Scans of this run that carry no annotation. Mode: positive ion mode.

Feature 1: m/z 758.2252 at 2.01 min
BEGIN PEAKS
88.979[100.00]
91.058[51.81]
299.061[48.36]
167.055[33.18]
80.948[25.90]
87.982[22.94]
359.027[21.55]
239.094[20.72]
225.043[15.66]
300.061[12.26]
285.009[9.63]
107.967[8.42]
344.976[8.37]
62.983[7.37]
90.977[7.26]
122.081[6.95]
82.945[6.90]
147.020[6.88]
73.048[6.82]
67.016[5.87]
101.060[5.63]
301.059[3.62]
118.972[3.06]
145.047[2.94]
113.060[2.82]
59.050[2.80]
89.060[2.75]
149.044[2.61]
168.057[2.55]
132.987[2.55]
360.028[2.43]
87.045[2.40]
176.035[2.35]
220.994[2.29]
303.019[2.02]
END PEAKS

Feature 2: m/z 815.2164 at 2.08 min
BEGIN PEAKS
88.979[100.00]
91.058[49.63]
87.982[29.00]
80.948[21.48]
167.056[19.89]
299.061[19.57]
285.010[19.24]
239.096[16.16]
73.048[13.16]
107.967[10.91]
62.983[9.63]
90.978[6.23]
225.044[4.55]
359.028[4.43]
82.945[3.89]
300.062[3.83]
132.987[3.60]
176.035[3.58]
344.978[3.19]
319.979[2.79]
118.972[2.76]
67.016[2.73]
135.003[2.58]
73.029[2.53]
217.781[2.51]
122.081[2.38]
89.061[2.36]
145.047[2.31]
303.021[2.30]
113.060[2.29]
239.779[2.29]
101.060[2.28]
464.761[2.28]
147.020[2.26]
92.058[2.19]
59.050[2.11]
END PEAKS

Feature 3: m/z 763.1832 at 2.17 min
BEGIN PEAKS
88.979[100.00]
87.982[24.23]
80.948[20.08]
90.977[7.73]
62.983[7.43]
132.987[6.69]
147.020[6.49]
107.967[6.39]
67.016[6.21]
89.060[6.13]
82.946[5.52]
91.058[3.80]
167.054[3.58]
113.060[3.49]
163.015[2.96]
122.081[2.69]
128.953[2.56]
161.035[2.22]
301.062[2.06]
END PEAKS

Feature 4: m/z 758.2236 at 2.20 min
BEGIN PEAKS
88.979[100.00]
91.058[48.00]
299.061[47.53]
167.055[31.67]
80.948[29.20]
87.982[24.02]
239.095[18.08]
359.027[14.84]
300.062[13.01]
225.043[12.81]
344.975[10.25]
107.967[10.13]
90.977[8.45]
62.982[7.82]
149.045[7.09]
73.029[6.49]
147.020[6.01]
101.060[5.78]
240.096[5.69]
118.972[5.48]
360.027[5.39]
73.048[5.29]
59.050[3.67]
301.059[3.61]
113.060[3.47]
82.946[3.36]
89.060[3.35]
285.009[3.34]
173.079[2.89]
67.016[2.88]
168.055[2.81]
132.987[2.32]
345.975[2.26]
122.082[2.24]
133.004[2.15]
319.979[2.10]
END PEAKS

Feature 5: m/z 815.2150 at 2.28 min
BEGIN PEAKS
88.979[100.00]
91.058[61.43]
299.062[32.28]
167.055[24.88]
285.010[24.49]
80.949[23.72]
87.982[20.61]
239.096[18.27]
107.967[12.18]
73.047[9.89]
359.028[8.87]
62.983[5.84]
82.946[5.52]
225.042[4.70]
92.037[3.93]
122.081[3.75]
286.011[3.56]
147.020[3.46]
176.035[3.32]
471.834[3.19]
133.004[3.10]
756.249[3.07]
268.979[3.03]
118.972[2.95]
90.977[2.85]
132.988[2.84]
694.899[2.62]
87.045[2.61]
719.198[2.60]
713.365[2.56]
67.016[2.55]
89.060[2.44]
184.034[2.43]
355.167[2.23]
END PEAKS

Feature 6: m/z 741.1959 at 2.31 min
BEGIN PEAKS
91.058[100.00]
88.979[97.80]
299.061[94.58]
167.055[75.39]
344.976[25.37]
359.028[25.00]
80.948[23.24]
87.982[21.95]
300.061[21.04]
225.043[20.61]
239.095[19.81]
73.047[19.51]
149.045[14.04]
285.009[13.59]
301.059[9.33]
82.945[9.32]
107.967[8.09]
360.029[7.92]
168.056[7.57]
90.977[7.56]
62.983[7.43]
145.047[6.65]
67.016[6.23]
132.987[6.05]
163.015[5.77]
342.995[5.69]
89.060[5.37]
281.051[3.64]
345.976[3.42]
73.029[3.40]
118.972[3.31]
283.030[3.12]
240.096[3.11]
122.081[2.96]
147.020[2.92]
113.060[2.89]
END PEAKS

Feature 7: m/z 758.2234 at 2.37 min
BEGIN PEAKS
88.979[100.00]
91.058[48.54]
299.062[47.12]
167.055[36.13]
87.982[27.66]
80.948[23.80]
359.027[21.63]
239.094[20.02]
225.043[15.76]
300.063[14.20]
344.976[10.83]
62.983[9.50]
285.010[9.05]
107.967[9.04]
73.048[8.12]
149.045[6.40]
82.945[6.38]
67.016[6.37]
118.972[6.30]
190.050[6.08]
360.030[3.33]
59.050[3.12]
147.020[3.03]
90.977[3.03]
146.023[2.99]
240.095[2.83]
281.048[2.75]
176.035[2.61]
221.083[2.61]
135.003[2.51]
133.004[2.47]
168.055[2.46]
145.047[2.42]
226.043[2.32]
77.969[2.18]
286.012[2.16]
END PEAKS

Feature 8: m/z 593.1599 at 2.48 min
BEGIN PEAKS
91.058[100.00]
285.009[51.90]
73.048[24.72]
299.061[24.12]
239.095[20.68]
167.055[17.36]
286.010[12.07]
303.020[7.54]
355.069[7.39]
268.978[7.26]
88.979[6.82]
300.062[5.79]
418.995[5.73]
287.007[5.33]
344.976[4.91]
89.060[4.63]
240.095[4.20]
92.057[3.72]
149.045[3.46]
225.043[3.44]
221.084[2.85]
301.060[2.85]
356.069[2.64]
419.996[2.63]
93.037[2.53]
266.998[2.06]
END PEAKS

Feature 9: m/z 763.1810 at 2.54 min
BEGIN PEAKS
88.979[100.00]
80.948[36.08]
87.982[22.27]
107.967[21.36]
128.954[10.24]
90.977[9.98]
147.020[9.00]
135.003[8.54]
82.946[8.17]
91.058[7.97]
132.987[7.86]
62.982[7.36]
118.972[6.83]
67.016[6.26]
167.055[3.64]
225.041[2.63]
145.047[2.62]
64.978[2.47]
161.036[2.45]
113.060[2.36]
301.060[2.34]
163.015[2.16]
END PEAKS

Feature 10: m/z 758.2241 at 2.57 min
BEGIN PEAKS
88.979[100.00]
91.058[41.85]
299.061[37.13]
80.948[35.86]
107.967[26.90]
128.954[24.29]
167.055[23.34]
87.982[22.50]
239.095[17.85]
90.977[15.26]
359.028[13.71]
147.020[12.59]
225.043[12.48]
300.062[10.33]
135.003[8.75]
82.945[8.53]
132.987[8.34]
344.976[7.64]
118.972[6.83]
62.983[6.26]
285.010[6.13]
73.048[5.94]
149.045[5.66]
145.047[5.63]
133.004[5.32]
67.016[5.14]
64.978[5.06]
92.044[4.19]
161.035[3.01]
89.060[2.58]
97.027[2.46]
360.030[2.40]
345.975[2.37]
59.050[2.29]
144.064[2.17]
163.015[2.04]
END PEAKS

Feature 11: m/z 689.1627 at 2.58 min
BEGIN PEAKS
88.979[100.00]
80.948[29.20]
128.954[26.78]
107.967[22.41]
87.982[20.75]
91.058[20.63]
90.977[17.49]
82.946[11.51]
135.003[11.21]
132.987[10.06]
147.020[9.92]
62.982[7.71]
167.056[6.45]
67.016[5.91]
89.060[5.52]
118.972[5.51]
361.026[5.50]
359.028[5.12]
689.158[4.68]
59.050[4.44]
145.047[4.36]
163.015[4.35]
73.047[2.80]
115.037[2.54]
87.044[2.52]
64.978[2.50]
161.035[2.37]
93.055[2.26]
97.026[2.17]
144.063[2.15]
301.058[2.08]
287.006[2.00]
END PEAKS

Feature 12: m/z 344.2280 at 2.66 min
BEGIN PEAKS
98.985[100.00]
89.060[16.71]
174.992[14.88]
133.086[7.14]
176.989[2.75]
116.995[2.48]
END PEAKS

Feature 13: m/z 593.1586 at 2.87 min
BEGIN PEAKS
91.058[100.00]
285.009[53.81]
73.048[31.25]
239.095[22.52]
299.061[22.49]
167.055[18.31]
286.009[13.10]
268.978[6.62]
418.995[6.43]
355.070[6.30]
303.020[6.20]
287.007[5.81]
300.062[5.63]
344.976[5.11]
149.045[4.49]
221.084[3.61]
240.095[3.50]
225.043[3.36]
92.057[3.17]
93.037[2.68]
301.059[2.27]
356.070[2.06]
75.027[2.04]
END PEAKS

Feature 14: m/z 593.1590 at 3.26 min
BEGIN PEAKS
91.058[100.00]
285.009[51.56]
73.048[28.25]
299.061[22.88]
239.095[21.23]
167.055[16.53]
286.010[11.38]
418.995[6.31]
355.069[6.26]
300.062[6.24]
287.007[5.87]
303.020[5.85]
268.978[5.37]
344.976[4.66]
149.045[4.20]
240.096[3.91]
225.042[3.80]
221.084[3.61]
301.060[2.87]
92.057[2.50]
93.037[2.26]
89.060[2.25]
93.055[2.06]
356.068[2.02]
END PEAKS

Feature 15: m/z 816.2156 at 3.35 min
BEGIN PEAKS
91.058[100.00]
167.056[41.58]
299.062[40.53]
239.095[27.56]
285.009[26.05]
80.949[25.88]
73.047[16.83]
225.043[7.83]
303.020[7.03]
359.027[6.68]
122.081[6.34]
149.045[6.01]
107.967[6.00]
149.023[5.71]
344.976[5.59]
221.084[5.42]
82.945[5.39]
241.094[5.38]
240.096[4.56]
754.860[4.56]
164.921[4.38]
127.112[4.35]
125.097[4.25]
300.062[4.25]
400.984[4.24]
70.066[4.00]
289.302[3.92]
286.010[3.71]
301.060[3.64]
175.012[3.55]
148.985[3.47]
240.140[3.36]
END PEAKS

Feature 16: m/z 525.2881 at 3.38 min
BEGIN PEAKS
525.288[100.00]
113.060[78.76]
89.060[21.24]
133.086[6.01]
69.034[4.96]
87.045[3.03]
157.084[2.47]
70.066[2.28]
225.112[1.75]
139.075[1.59]
END PEAKS

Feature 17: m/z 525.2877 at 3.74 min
BEGIN PEAKS
525.288[100.00]
113.060[21.47]
89.060[10.54]
133.086[2.73]
523.234[1.13]
69.034[0.69]
92.038[0.60]
197.117[0.52]
END PEAKS

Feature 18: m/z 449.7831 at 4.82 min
BEGIN PEAKS
113.060[100.00]
89.060[34.79]
133.086[15.12]
241.107[14.86]
127.112[9.36]
98.985[7.57]
114.063[6.95]
239.127[6.63]
197.117[6.52]
176.128[6.28]
125.096[5.69]
220.154[5.25]
241.144[5.16]
87.045[4.73]
197.081[4.15]
132.102[4.06]
141.091[4.05]
73.029[4.01]
195.102[3.61]
149.024[3.48]
114.092[3.23]
91.058[3.20]
264.180[2.92]
122.081[2.82]
69.034[2.75]
73.047[2.49]
90.064[2.37]
361.027[2.23]
109.102[2.20]
103.076[2.17]
295.878[2.06]
END PEAKS

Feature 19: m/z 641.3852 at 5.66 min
BEGIN PEAKS
89.060[100.00]
113.060[91.80]
133.086[66.06]
105.034[11.30]
225.112[11.18]
227.091[9.77]
177.113[9.21]
639.342[8.76]
229.106[8.76]
167.070[8.26]
241.107[7.46]
173.060[6.12]
114.063[5.95]
101.060[5.37]
624.468[5.12]
185.081[5.10]
103.039[4.92]
90.064[4.76]
241.143[4.71]
197.117[4.58]
179.107[4.53]
211.096[4.53]
131.070[4.38]
239.127[4.23]
134.090[3.98]
153.091[3.79]
99.045[3.75]
183.065[3.68]
109.065[3.66]
227.127[3.50]
175.076[3.04]
151.075[3.03]
139.075[2.99]
163.075[2.93]
155.070[2.87]
151.112[2.84]
END PEAKS

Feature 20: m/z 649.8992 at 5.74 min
BEGIN PEAKS
133.086[100.00]
113.060[85.94]
175.075[71.48]
173.060[50.73]
105.034[35.77]
219.102[24.82]
177.112[16.83]
217.086[14.10]
239.127[13.50]
153.091[11.55]
367.212[11.00]
131.070[9.06]
176.079[8.69]
369.190[8.27]
197.117[8.02]
241.143[8.00]
101.060[7.23]
90.064[6.90]
134.089[6.67]
129.055[6.40]
201.092[6.37]
174.063[5.94]
279.158[5.83]
277.180[5.56]
179.106[5.43]
195.102[5.38]
114.063[5.34]
99.044[4.60]
167.070[4.13]
117.091[4.07]
103.039[3.95]
103.076[3.66]
189.091[3.64]
307.155[3.64]
154.094[3.61]
220.105[3.58]
END PEAKS

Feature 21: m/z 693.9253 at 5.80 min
BEGIN PEAKS
113.060[100.00]
133.086[97.17]
175.075[55.18]
173.060[41.36]
105.034[31.20]
367.212[24.39]
219.102[20.30]
369.191[20.21]
177.112[16.42]
239.127[14.44]
131.070[12.10]
217.086[11.80]
241.142[9.13]
277.180[8.81]
153.091[7.89]
279.158[7.62]
197.117[7.58]
176.078[6.90]
129.055[6.83]
101.060[6.67]
368.215[6.65]
249.185[6.36]
201.091[5.97]
134.089[5.87]
114.063[5.85]
179.107[5.53]
115.039[5.42]
174.063[5.30]
103.039[5.08]
121.101[4.91]
103.076[4.87]
99.045[4.78]
307.152[4.53]
117.091[4.36]
259.170[4.33]
195.102[4.12]
END PEAKS

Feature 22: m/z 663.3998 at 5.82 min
BEGIN PEAKS
133.086[100.00]
113.060[84.28]
99.045[25.27]
105.034[14.99]
177.112[14.03]
101.060[12.16]
173.060[10.10]
114.063[9.76]
131.070[9.65]
125.096[6.86]
167.071[6.76]
134.089[6.04]
239.128[5.58]
241.143[5.47]
115.039[5.44]
661.345[5.31]
103.039[5.09]
145.086[4.65]
169.086[4.56]
153.091[4.43]
117.091[4.13]
175.076[3.90]
197.117[3.68]
129.055[3.68]
225.111[3.44]
125.060[3.28]
179.106[3.26]
109.065[3.26]
157.086[3.21]
139.076[3.14]
103.076[3.09]
203.107[2.99]
175.097[2.92]
185.081[2.82]
151.112[2.73]
159.065[2.72]
END PEAKS

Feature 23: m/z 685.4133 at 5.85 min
BEGIN PEAKS
133.086[100.00]
113.060[89.01]
359.028[82.03]
360.029[32.98]
225.043[27.78]
239.095[27.59]
167.056[26.56]
285.009[20.92]
361.026[19.06]
299.061[18.21]
177.112[13.87]
105.034[13.43]
355.070[13.43]
225.112[13.11]
167.070[11.03]
241.109[9.58]
101.060[9.47]
149.045[8.80]
173.060[8.22]
418.996[8.06]
227.091[7.73]
131.070[7.62]
103.039[7.43]
241.143[7.09]
240.095[7.01]
134.089[6.72]
300.061[6.65]
153.091[6.34]
221.083[6.31]
683.362[6.12]
286.009[6.08]
197.117[5.97]
114.063[5.88]
179.107[5.53]
356.072[5.24]
342.995[5.23]
END PEAKS

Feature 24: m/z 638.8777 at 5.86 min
BEGIN PEAKS
89.060[100.00]
133.086[60.30]
637.339[36.04]
113.060[26.42]
225.112[10.02]
177.112[8.57]
101.060[7.81]
636.328[6.70]
145.086[5.11]
131.070[4.19]
90.064[4.07]
134.089[4.03]
99.045[3.45]
117.091[2.80]
105.034[2.66]
481.262[2.49]
135.081[2.23]
173.059[2.15]
569.314[2.04]
END PEAKS

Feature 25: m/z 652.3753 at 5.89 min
BEGIN PEAKS
133.086[100.00]
113.060[28.03]
177.112[15.28]
239.127[14.93]
101.060[14.87]
175.075[10.45]
145.086[9.81]
134.089[8.39]
131.070[7.75]
105.034[7.57]
99.044[5.08]
219.102[4.91]
369.191[4.17]
195.102[3.92]
117.091[3.43]
525.290[3.22]
102.068[3.20]
241.143[3.10]
197.116[3.03]
177.091[2.93]
569.317[2.87]
149.096[2.77]
175.096[2.67]
173.060[2.49]
279.158[2.18]
127.075[2.06]
176.078[2.01]
END PEAKS

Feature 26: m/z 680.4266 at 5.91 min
BEGIN PEAKS
113.060[100.00]
133.086[90.23]
177.112[15.25]
105.034[12.33]
114.063[9.76]
173.059[9.42]
241.143[7.43]
101.060[7.30]
131.070[7.23]
134.089[6.17]
239.094[5.82]
179.106[5.76]
115.039[5.75]
145.086[5.61]
159.065[5.47]
678.347[5.18]
175.076[5.08]
103.039[4.76]
197.117[4.76]
225.111[4.63]
99.045[4.57]
225.042[4.56]
153.091[4.05]
239.127[4.00]
219.101[3.63]
167.070[3.62]
117.092[3.59]
355.173[3.46]
167.055[3.37]
293.138[3.27]
265.144[3.13]
151.112[3.12]
299.062[3.11]
203.106[3.02]
139.075[2.89]
219.139[2.80]
END PEAKS

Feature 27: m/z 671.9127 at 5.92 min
BEGIN PEAKS
133.086[100.00]
243.122[86.96]
113.060[50.39]
241.107[32.93]
199.096[26.54]
241.143[21.41]
197.117[15.89]
177.112[14.43]
239.128[10.79]
101.060[10.66]
153.091[9.78]
179.106[8.80]
125.096[8.35]
197.081[8.06]
134.089[6.05]
145.086[5.90]
131.070[5.27]
171.102[5.09]
107.086[4.60]
99.044[4.59]
123.081[4.28]
151.112[4.25]
242.111[3.90]
195.101[3.78]
117.092[3.05]
109.065[2.74]
151.075[2.73]
240.130[2.61]
102.068[2.47]
242.147[2.45]
175.097[2.43]
105.034[2.34]
181.085[2.27]
135.080[2.18]
177.091[2.10]
END PEAKS

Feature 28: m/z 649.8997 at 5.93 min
BEGIN PEAKS
133.086[100.00]
113.060[32.25]
175.076[28.88]
177.112[16.54]
105.034[14.95]
173.060[14.83]
101.060[14.12]
145.086[9.19]
219.102[8.08]
90.064[8.03]
131.070[7.43]
134.089[7.42]
367.211[6.20]
99.045[5.42]
153.091[5.39]
117.091[5.32]
369.192[4.78]
217.086[4.24]
102.068[4.09]
239.127[4.06]
175.096[3.45]
129.055[3.28]
124.081[3.00]
241.144[2.99]
127.076[2.69]
174.063[2.42]
103.039[2.29]
199.097[2.28]
176.079[2.27]
277.180[2.20]
END PEAKS

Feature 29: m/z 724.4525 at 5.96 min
BEGIN PEAKS
113.060[100.00]
133.086[75.10]
173.060[14.01]
105.034[13.46]
177.113[11.97]
114.063[9.51]
241.143[7.87]
159.065[7.69]
134.089[6.07]
239.129[5.73]
131.071[5.31]
115.039[5.22]
225.111[5.15]
153.091[4.96]
722.361[4.70]
293.139[4.60]
179.106[4.33]
167.071[4.30]
175.075[4.29]
197.117[3.92]
103.039[3.88]
129.055[3.66]
117.092[3.52]
122.081[3.49]
101.060[3.48]
295.119[3.34]
265.145[3.31]
251.093[3.31]
175.097[3.26]
145.086[3.20]
139.076[3.15]
355.178[3.07]
149.060[3.01]
151.112[2.99]
109.065[2.90]
219.102[2.86]
END PEAKS

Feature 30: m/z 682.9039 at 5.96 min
BEGIN PEAKS
133.086[100.00]
113.060[43.26]
359.028[29.22]
681.365[20.62]
177.112[17.75]
239.095[11.59]
101.060[9.80]
225.112[9.66]
225.042[9.52]
167.056[9.12]
131.070[8.77]
680.355[8.17]
145.086[7.97]
299.062[7.94]
285.009[7.64]
134.089[6.87]
173.060[5.82]
360.029[5.76]
105.034[5.57]
117.092[4.79]
355.070[4.79]
99.044[4.67]
150.077[4.17]
149.045[3.87]
114.063[3.47]
295.117[3.36]
102.068[3.05]
569.312[3.02]
175.097[2.92]
178.115[2.66]
525.287[2.55]
163.075[2.36]
221.084[2.24]
239.128[2.18]
115.039[2.13]
437.237[2.13]
END PEAKS

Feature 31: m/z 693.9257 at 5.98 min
BEGIN PEAKS
133.086[100.00]
113.060[17.98]
177.112[15.31]
101.060[12.87]
175.075[9.72]
145.086[8.97]
131.070[7.97]
173.060[7.59]
134.089[7.53]
105.034[6.03]
99.045[4.90]
219.102[3.88]
117.091[3.65]
102.068[3.54]
367.211[3.17]
175.097[2.94]
239.127[2.51]
369.189[2.46]
124.081[2.42]
127.075[2.37]
217.086[2.04]
END PEAKS

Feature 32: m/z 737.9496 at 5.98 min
BEGIN PEAKS
133.086[100.00]
113.060[92.04]
175.075[32.76]
173.060[30.81]
105.034[27.10]
367.212[20.30]
369.190[17.58]
239.127[15.76]
177.112[15.22]
219.102[14.90]
241.142[9.77]
131.070[9.73]
277.180[7.22]
217.086[7.18]
279.158[6.86]
153.091[6.73]
179.106[6.70]
197.117[6.56]
134.089[6.44]
114.063[6.27]
129.055[5.56]
117.091[4.62]
368.218[4.60]
249.183[4.49]
121.102[4.30]
109.065[4.08]
151.112[4.07]
176.079[4.05]
307.155[3.87]
177.090[3.74]
259.169[3.72]
115.039[3.51]
351.181[3.39]
167.070[3.34]
122.081[3.28]
174.063[3.18]
END PEAKS

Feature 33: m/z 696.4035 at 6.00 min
BEGIN PEAKS
133.086[100.00]
113.060[60.84]
239.127[19.27]
241.143[15.28]
177.112[15.08]
241.107[14.27]
175.075[12.82]
105.034[12.13]
134.089[11.87]
101.060[11.04]
197.117[10.07]
369.190[9.48]
145.086[7.82]
131.070[7.79]
219.101[6.44]
179.106[6.26]
569.314[5.52]
151.112[5.43]
99.045[5.40]
173.060[5.11]
613.340[4.83]
525.288[4.64]
114.063[4.46]
195.101[4.21]
117.091[4.10]
177.091[4.01]
149.096[3.84]
279.159[3.66]
355.175[3.66]
657.366[3.65]
481.262[3.47]
121.101[3.34]
167.070[3.01]
437.237[2.98]
393.208[2.94]
240.131[2.86]
END PEAKS

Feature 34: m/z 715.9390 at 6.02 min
BEGIN PEAKS
133.086[100.00]
243.122[74.17]
113.060[59.03]
241.107[31.91]
199.096[22.78]
241.143[21.30]
177.112[16.21]
197.117[13.96]
239.127[13.27]
101.060[10.05]
153.091[8.23]
131.070[8.08]
179.106[8.02]
145.086[7.82]
197.081[7.08]
125.096[6.78]
134.089[6.15]
151.112[6.04]
99.045[5.14]
105.034[4.96]
107.086[4.59]
117.091[4.30]
123.081[4.22]
195.102[4.13]
171.102[4.06]
242.110[3.87]
151.075[3.59]
181.086[3.01]
242.146[3.00]
177.091[3.00]
175.096[2.92]
173.060[2.92]
109.065[2.74]
102.068[2.62]
240.131[2.32]
103.039[2.28]
END PEAKS

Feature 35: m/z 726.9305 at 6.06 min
BEGIN PEAKS
133.086[100.00]
113.060[50.05]
177.112[15.95]
725.392[14.88]
101.060[11.82]
225.112[7.88]
145.086[7.56]
173.060[7.41]
131.070[7.40]
134.089[7.11]
105.034[6.33]
724.380[5.17]
117.091[4.90]
114.063[3.55]
239.128[3.36]
613.339[3.20]
127.076[3.04]
253.106[3.01]
295.117[2.84]
102.068[2.82]
167.071[2.78]
153.091[2.68]
251.092[2.55]
175.075[2.50]
241.144[2.29]
175.097[2.28]
103.039[2.25]
569.315[2.20]
END PEAKS

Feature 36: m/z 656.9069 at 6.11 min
BEGIN PEAKS
113.060[100.00]
133.086[40.65]
139.075[30.91]
241.107[23.25]
241.144[23.21]
225.112[16.49]
243.123[15.17]
197.117[12.77]
179.107[11.10]
199.096[8.20]
151.112[6.81]
177.112[6.24]
197.081[6.17]
123.081[6.12]
153.091[5.61]
655.328[4.52]
105.034[4.27]
107.086[4.12]
239.127[4.08]
135.081[3.66]
151.076[3.61]
242.147[3.42]
95.050[3.39]
114.063[3.35]
181.122[3.34]
181.086[3.28]
242.111[3.26]
227.128[3.18]
163.075[3.18]
125.096[2.96]
207.102[2.72]
131.070[2.67]
173.060[2.51]
123.117[2.42]
109.065[2.42]
134.089[2.37]
END PEAKS

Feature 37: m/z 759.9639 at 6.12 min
BEGIN PEAKS
133.086[100.00]
113.060[74.80]
243.123[54.69]
241.107[31.03]
241.144[22.27]
299.061[18.23]
199.096[18.16]
177.112[15.93]
239.128[15.89]
197.117[15.10]
179.107[9.64]
167.056[9.53]
359.029[9.14]
105.034[8.12]
145.086[8.11]
131.070[7.74]
153.091[7.56]
197.081[6.50]
151.112[5.76]
173.060[5.50]
134.089[5.47]
125.096[5.11]
117.091[5.10]
239.092[5.01]
300.062[4.94]
225.043[4.93]
151.076[4.57]
123.081[4.33]
242.110[3.86]
344.976[3.81]
107.086[3.65]
285.009[3.63]
195.102[3.60]
177.091[3.46]
360.028[3.46]
109.065[3.30]
END PEAKS

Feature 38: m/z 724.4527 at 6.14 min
BEGIN PEAKS
113.060[100.00]
133.086[64.21]
105.034[13.68]
173.060[12.89]
177.112[10.45]
114.063[9.75]
722.363[7.07]
241.143[6.86]
139.075[5.74]
239.127[5.57]
197.118[5.35]
225.112[5.25]
134.089[5.10]
153.091[4.79]
103.039[4.66]
179.107[4.62]
131.070[4.61]
293.137[4.40]
251.091[4.39]
203.107[4.33]
167.071[4.30]
151.112[4.04]
219.138[3.80]
175.076[3.70]
355.173[3.62]
115.039[3.39]
265.144[3.38]
241.107[3.08]
135.080[3.01]
117.091[2.77]
101.060[2.76]
129.055[2.75]
227.091[2.71]
175.112[2.61]
175.097[2.61]
109.065[2.59]
END PEAKS

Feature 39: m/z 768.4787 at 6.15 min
BEGIN PEAKS
133.086[100.00]
113.060[51.22]
177.112[16.78]
131.070[8.35]
173.060[7.68]
145.086[7.58]
134.090[6.13]
117.091[4.91]
251.090[4.53]
241.143[3.86]
114.063[3.77]
225.112[3.66]
239.128[3.42]
175.096[3.07]
179.107[2.54]
127.076[2.53]
197.118[2.41]
657.368[2.30]
613.340[2.21]
122.081[2.20]
109.065[2.19]
167.070[2.18]
175.075[2.12]
203.107[2.05]
END PEAKS

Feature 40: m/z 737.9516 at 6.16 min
BEGIN PEAKS
133.086[100.00]
113.060[57.18]
173.060[19.95]
175.075[19.32]
105.034[17.64]
177.112[15.87]
369.191[15.04]
367.212[15.00]
239.127[9.55]
219.102[8.47]
131.070[7.26]
277.180[6.52]
145.086[6.37]
134.089[6.34]
241.142[5.63]
153.091[5.08]
217.086[5.04]
279.157[4.95]
117.091[4.11]
197.117[3.98]
368.215[3.76]
167.070[3.64]
199.096[3.54]
179.107[3.32]
121.101[3.27]
249.184[2.97]
114.063[2.94]
129.055[2.88]
127.075[2.83]
251.164[2.82]
151.112[2.78]
169.101[2.77]
102.068[2.68]
259.169[2.60]
175.097[2.57]
177.091[2.54]
END PEAKS

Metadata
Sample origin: Theonella swinhoei
MS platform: Q Exactive
Run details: strain: yellow chemotype
Data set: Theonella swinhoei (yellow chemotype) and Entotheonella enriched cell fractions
